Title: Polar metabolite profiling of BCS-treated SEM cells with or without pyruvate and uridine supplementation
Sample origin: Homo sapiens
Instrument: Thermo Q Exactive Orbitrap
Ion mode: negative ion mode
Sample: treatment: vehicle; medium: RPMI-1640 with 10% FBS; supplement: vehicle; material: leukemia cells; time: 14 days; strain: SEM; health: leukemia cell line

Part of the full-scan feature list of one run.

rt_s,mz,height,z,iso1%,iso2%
816,153.112,1.3e5,-,-,-
820,129.056,1.6e5,-,-,-
821,345.058,1.2e5,1,13,-
823,685.100,1.3e5,-,-,-
824,240.051,9.3e5,1,11,1
824,117.019,4.9e5,-,-,-
824,80.965,3.8e5,-,-,-
824,248.973,3.2e5,-,-,-
824,663.116,2.9e5,1,26,-
824,216.051,2.7e5,-,-,-
824,447.942,2.5e5,1,12,43
824,159.527,2.1e5,-,-,-
824,444.942,1.8e5,-,-,-
824,229.976,1.6e5,-,-,-
824,445.941,1.5e5,-,-,-
824,502.013,1.5e5,1,23,12
824,441.943,1.3e5,1,16,66
824,237.124,1.3e5,-,-,-
824,446.943,1.1e5,-,-,-
824,367.052,1.1e5,1,16,-
824,289.020,9.1e4,-,-,-
824,284.041,8.2e4,1,19,-
824,715.945,8.1e4,-,-,-
824,185.987,6.5e4,-,-,-
826,342.045,8.1e5,1,14,3
826,364.027,2.0e5,1,12,-
826,424.036,1.8e5,1,17,-
826,358.018,9.5e4,-,-,-
826,146.046,8.1e4,-,-,-
826,172.061,7.7e4,-,-,-
827,185.155,1.0e5,-,-,-
829,516.966,1.0e5,1,16,-
835,198.954,7.7e4,-,-,-
841,80.965,3.4e5,-,-,-
846,347.026,3.6e5,1,14,4
847,235.079,8.7e4,-,-,-
847,156.078,6.1e4,-,-,-
849,131.083,5.4e5,1,6,-
849,369.198,1.5e5,1,13,-
849,178.060,9.6e4,-,-,-
849,118.041,7.3e4,-,-,-
849,135.045,6.0e4,-,-,-
850,87.009,2.5e5,-,-,-
850,379.206,1.1e5,-,-,-
852,556.974,7.0e4,-,-,-
852,183.113,1.2e6,-,-,-
852,195.086,2.9e5,-,-,-
852,138.093,1.7e5,-,-,-
854,182.109,5.8e4,-,-,-
855,205.094,1.2e5,-,-,-
860,112.988,1.2e5,-,-,-
863,116.928,3.8e5,-,-,-
866,272.883,1.6e5,-,-,-
867,194.906,6.0e5,-,-,-
867,442.932,1.2e5,-,-,-
867,195.906,9.1e4,-,-,-
869,371.462,9.3e4,-,-,-
871,170.009,5.9e4,-,-,-
872,80.965,3.2e5,-,-,-
872,112.988,1.5e5,-,-,-
872,721.964,6.4e4,-,-,-
874,254.981,5.0e5,1,7,-
877,112.988,1.1e5,-,-,-
878,258.921,1.1e5,-,-,-
881,519.049,8.6e4,1,23,-
886,213.999,2.4e5,-,-,-
889,135.030,7.5e5,-,-,-
889,80.965,3.5e5,-,-,-
891,298.914,5.8e4,-,-,-
899,166.054,1.9e5,-,-,-
902,254.981,1.1e5,-,-,-
903,112.988,1.3e5,-,-,-
905,135.030,6.7e5,-,-,-
911,281.249,2.0e5,1,21,-
911,279.233,5.7e4,-,-,-
911,117.019,4.5e5,-,-,-
913,135.030,6.6e5,-,-,-
913,80.965,3.1e5,-,-,-
913,238.891,1.2e5,-,-,-
917,128.035,3.0e5,1,8,-
918,432.942,1.6e5,1,17,-
919,213.981,3.6e5,-,-,-
919,378.988,2.2e5,1,19,-
919,426.955,1.7e5,1,13,-
919,212.973,1.1e5,-,-,-
920,410.988,9.5e4,-,-,-
920,410.931,8.5e4,-,-,-
920,322.980,8.4e4,1,16,-
920,366.970,8.3e4,1,33,-
922,410.915,7.8e4,-,-,-
922,410.903,7.3e4,-,-,-
922,168.984,1.1e5,-,-,-
922,167.976,1.0e5,1,18,-
922,410.982,7.6e4,-,-,-
922,454.923,6.1e4,1,19,-
923,112.988,1.3e5,-,-,-
925,135.030,7.2e5,-,-,-
925,117.019,4.2e5,-,-,-
931,128.035,3.1e5,-,-,-
931,444.947,1.0e5,1,19,-
